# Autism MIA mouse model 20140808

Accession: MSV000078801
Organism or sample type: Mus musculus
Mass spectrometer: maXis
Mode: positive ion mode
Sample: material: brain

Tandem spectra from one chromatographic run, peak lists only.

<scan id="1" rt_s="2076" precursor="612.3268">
<x>544.331 485.267 545.347 265.164 486.276 339.290 274.185 478.365 607.055 131.090 198.136 210.972 547.331 180.110 250.261 494.159 537.550 283.198 546.401 366.113 519.280 563.602</x>
<intensity>100 72 64 37 37 33 30 30 29 28 28 28 28 27 26 26 26 25 25 25 25 25</intensity>
</scan>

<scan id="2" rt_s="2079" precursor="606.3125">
<x>606.308 162.948 587.288 521.735 441.231 287.245 603.332 457.217 271.240 259.245 339.228 361.293 458.190 226.150 269.222 393.230 478.321 261.906 545.346 352.249 518.253 136.918</x>
<intensity>100 38 31 29 29 28 27 26 25 24 24 24 24 23 23 23 23 23 23 22 22 22</intensity>
</scan>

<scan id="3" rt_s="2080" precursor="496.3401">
<x>184.072 393.244 124.995 313.274 192.961 314.283 481.326 224.130 281.323 387.247 306.022 246.051 321.216 412.134 209.067 140.930 339.183 343.128 475.208 494.565 295.239 460.700</x>
<intensity>100 31 29 28 26 26 25 24 24 24 23 22 22 22 22 21 20 20 20 19 18 18</intensity>
</scan>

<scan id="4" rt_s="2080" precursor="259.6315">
<x>136.930 154.940 150.016 192.958 178.993 149.048 207.113 119.077 165.097 210.967 172.947 118.922 252.948 235.081 97.993 234.941 180.980 253.283 257.941 161.967 228.975 163.151</x>
<intensity>100 98 68 65 59 58 58 56 56 53 52 49 49 47 45 44 39 39 39 33 28 7</intensity>
</scan>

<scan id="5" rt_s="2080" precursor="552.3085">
<x>552.306 519.969 330.187 550.626 243.125 518.216 548.867 249.186 533.096 179.073 260.916 184.068 549.358 102.010 120.966 411.694 549.402 383.745 162.948 50.958 382.305 385.744</x>
<intensity>100 61 58 58 54 52 52 51 51 48 47 46 46 45 44 44 44 42 41 41 41 41</intensity>
</scan>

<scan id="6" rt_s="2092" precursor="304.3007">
<x>304.296 290.150 281.297 291.175 133.873 292.172 109.112 168.151 268.186 158.041 184.078 242.059 104.117 289.686 138.966 261.713 68.089 212.240 281.163 272.144 132.995 150.050</x>
<intensity>100 54 44 44 40 37 36 36 35 35 33 33 33 32 31 31 30 29 29 28 27 27</intensity>
</scan>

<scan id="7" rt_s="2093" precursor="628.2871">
<x>146.982 544.336 477.778 493.284 104.102 525.252 349.095 118.075 210.109 220.150 273.159 328.103 117.090 484.784 485.260 283.255 311.193 313.269 581.376 243.010 175.156 207.031</x>
<intensity>100 73 56 53 50 50 48 46 46 45 43 43 42 42 42 41 41 41 41 40 39 39</intensity>
</scan>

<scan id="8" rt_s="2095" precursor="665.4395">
<x>544.334 665.437 485.270 545.349 184.073 662.464 103.079 546.350 522.348 274.940 197.926 251.184 295.191 441.947 439.020 661.856 189.127 323.201 544.464 53.988 662.905 652.680</x>
<intensity>100 92 60 51 49 48 43 42 40 39 37 35 35 35 35 35 33 33 33 32 31 31</intensity>
</scan>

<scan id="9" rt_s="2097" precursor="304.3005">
<x>304.297 290.170 136.957 213.231 251.184 291.163 140.942 118.917 212.238 265.057 127.969 275.036 135.120 189.089 246.985 289.219 266.084 122.058 299.123 262.116</x>
<intensity>100 48 43 43 42 37 35 34 34 34 32 32 31 27 27 21 19 16 15 10</intensity>
</scan>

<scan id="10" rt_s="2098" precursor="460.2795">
<x>460.283 417.236 176.994 418.237 400.236 357.136 317.202 249.111 321.227 279.908 449.270 350.036 420.190 264.960 301.062 369.021 220.038 308.955 417.282 319.192 335.018 337.202</x>
<intensity>100 90 39 36 29 28 27 24 23 22 22 22 21 21 21 21 20 18 18 18 18 18</intensity>
</scan>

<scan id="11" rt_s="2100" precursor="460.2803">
<x>460.287 417.237 399.232 176.988 205.891 420.830 317.000 418.239 234.890 338.240 419.245 206.119 418.277 458.777 430.710 124.995 457.322 433.219 458.224 356.197 129.126 229.192</x>
<intensity>100 68 42 41 25 24 22 21 20 20 19 19 19 19 18 18 18 17 17 16 16 16</intensity>
</scan>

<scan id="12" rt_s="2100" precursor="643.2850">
<x>643.291 283.015 167.982 317.060 513.248 147.104 375.239 123.090 193.769 434.776 574.283 439.282 172.112 556.862 213.132 296.861 283.054 641.672 284.025 343.217 574.663 135.088</x>
<intensity>100 32 30 26 25 22 22 21 21 21 21 20 19 19 19 18 18 18 17 17 17 16</intensity>
</scan>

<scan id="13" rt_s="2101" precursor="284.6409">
<x>154.941 210.962 136.926 282.997 172.955 171.034 266.168 187.044 195.066 240.028 194.961 67.892 58.007 228.979 254.875 246.966 254.120 102.924 128.057 225.158 277.100 190.953</x>
<intensity>100 87 65 58 54 53 53 51 51 49 47 45 44 42 42 38 38 36 36 34 34 28</intensity>
</scan>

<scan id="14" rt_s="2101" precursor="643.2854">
<x>643.283 513.238 185.990 283.014 391.230 153.098 138.098 238.140 387.271 640.387 166.110 354.410 283.039 474.741 293.189 573.954 574.292 191.132 210.960 254.158 205.144 227.186</x>
<intensity>100 66 38 32 31 28 28 28 27 27 26 25 24 24 23 23 23 22 22 22 22 22</intensity>
</scan>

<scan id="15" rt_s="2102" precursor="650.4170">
<x>184.074 650.412 544.333 339.289 522.356 205.110 416.242 253.141 545.320 429.778 230.150 236.165 321.210 165.095 209.053 485.251 208.131 544.404 191.121 438.299 485.976 648.460</x>
<intensity>100 95 70 69 63 52 52 51 51 50 49 49 48 45 45 45 44 44 43 43 43 42</intensity>
</scan>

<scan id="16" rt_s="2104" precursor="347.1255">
<x>347.131 150.958 164.138 320.907 332.102 299.137 251.159 154.946 194.021 302.873 345.183 141.819 241.052 260.146</x>
<intensity>100 29 29 25 23 23 20 18 18 17 16 15 7 7</intensity>
</scan>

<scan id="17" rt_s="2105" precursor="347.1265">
<x>347.125 272.922 212.071 330.137 345.220 242.199 147.117 301.193 152.025 117.079 238.116 296.042 270.791 137.039</x>
<intensity>100 19 19 19 18 18 17 16 15 15 13 10 9 8</intensity>
</scan>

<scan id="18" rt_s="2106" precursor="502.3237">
<x>502.329 443.254 184.073 500.304 433.769 107.973 201.876 151.085 499.370 499.984 121.017 177.075 437.896 482.265 179.177 267.149 318.965 302.876 334.298 411.105 363.284 146.989</x>
<intensity>100 48 46 38 36 35 35 35 35 35 34 34 34 33 32 32 31 30 30 29 27 26</intensity>
</scan>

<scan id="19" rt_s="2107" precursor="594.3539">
<x>594.350 535.274 104.106 146.981 536.284 147.985 104.127 282.188 591.399 223.146 107.086 324.285 98.060 152.042 82.955 92.026 446.274 224.133 327.217 261.154 331.182 393.226</x>
<intensity>100 83 50 47 39 34 28 26 26 24 23 23 23 21 20 20 20 20 20 20 20 20</intensity>
</scan>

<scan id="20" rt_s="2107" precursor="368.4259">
<x>264.271 287.103 308.086 245.225 310.800 213.181 185.080 284.283 171.112 184.069 175.143 320.227 280.920 324.862 328.204 243.103 256.885 240.142 183.897</x>
<intensity>100 73 64 61 58 57 55 53 51 51 48 48 47 45 43 42 40 25 23</intensity>
</scan>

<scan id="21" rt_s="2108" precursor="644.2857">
<x>361.286 265.007 644.290 463.225 283.019 226.138 294.925 182.122 302.198 210.781 513.218 147.102 615.649 299.195 187.093 217.133 227.141 45.927 316.955 365.257 481.294 255.145</x>
<intensity>100 73 72 66 62 61 60 55 54 54 54 53 53 49 48 48 48 47 47 46 46 46</intensity>
</scan>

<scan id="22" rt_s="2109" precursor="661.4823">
<x>485.211 133.081 177.112 661.485 646.123 497.218 374.728 123.117 659.941 327.692 179.126 227.168 350.244 309.176 481.297 537.564 534.535 252.160 318.202 659.908 312.207 139.074</x>
<intensity>100 83 69 62 61 59 54 53 53 52 50 50 49 48 48 47 46 45 45 45 45 43</intensity>
</scan>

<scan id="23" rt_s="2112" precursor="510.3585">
<x>510.364 478.322 184.072 477.209 163.014 313.280 319.110 428.851 507.306 242.920 507.206 508.221 240.910 431.164 508.314 179.052 267.051 308.159 453.287 340.302 318.794 478.235</x>
<intensity>100 60 56 53 48 48 47 45 45 43 43 43 42 40 38 35 35 35 35 34 33 32</intensity>
</scan>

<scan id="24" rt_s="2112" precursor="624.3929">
<x>621.404 184.071 361.272 622.414 624.395 327.192 267.172 287.232 289.077 621.893 155.011 359.210 145.960 329.957 362.277 121.102 565.293 201.165 163.133 127.040 516.873 133.101</x>
<intensity>100 96 95 76 64 57 54 53 53 52 51 51 50 48 48 46 45 44 42 41 41 41</intensity>
</scan>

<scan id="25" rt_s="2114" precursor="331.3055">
<x>289.147 145.108 191.140 307.169 253.031 241.280 136.934 290.187 173.112 219.136 290.155 177.128 309.064 240.281 313.027 329.184 159.090 134.929 163.029 164.875 112.993 184.073</x>
<intensity>100 50 48 47 44 44 41 39 37 35 35 34 32 32 32 31 30 28 26 26 23 23</intensity>
</scan>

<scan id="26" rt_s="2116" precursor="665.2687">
<x>661.490 485.198 665.275 426.282 255.180 241.169 269.161 184.074 230.154 286.990 133.085 417.236 103.077 301.687 628.055 180.104 663.452 662.501 240.139 147.100 215.128 224.121</x>
<intensity>100 85 69 64 47 43 43 43 43 43 42 42 41 41 41 40 40 39 38 38 38 38</intensity>
</scan>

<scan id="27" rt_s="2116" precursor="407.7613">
<x>184.071 311.190 312.193 185.071 151.148 386.403 124.995 331.212 386.298 134.878 169.790 266.259 256.258 293.180 163.141 394.793 338.280 172.984 356.821 159.045 271.201 353.310</x>
<intensity>100 86 58 52 46 46 44 41 39 38 38 37 36 36 35 35 34 33 33 32 32 32</intensity>
</scan>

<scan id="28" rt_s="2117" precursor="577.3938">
<x>577.390 184.076 389.307 554.645 575.504 372.207 506.273 238.030 440.254 509.347 548.383 101.978 396.660 411.769 286.258 574.386 575.714 331.291 338.196 421.793 413.294 130.049</x>
<intensity>100 70 45 42 39 36 35 34 34 34 34 33 32 32 30 29 29 28 28 28 27 26</intensity>
</scan>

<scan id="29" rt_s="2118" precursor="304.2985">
<x>304.299 212.245 201.004 245.889 172.945 136.999 166.041 235.143</x>
<intensity>100 28 26 26 24 22 21 21</intensity>
</scan>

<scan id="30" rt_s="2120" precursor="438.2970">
<x>438.293 266.289 211.145 420.297 435.262 391.285 435.780 311.182 98.098 418.191 405.260 395.256 412.316 268.297 373.136 303.874 299.130 337.286 342.860 329.246 326.879 435.195</x>
<intensity>100 53 25 25 25 22 21 20 19 19 19 17 17 16 16 16 15 15 15 15 13 13</intensity>
</scan>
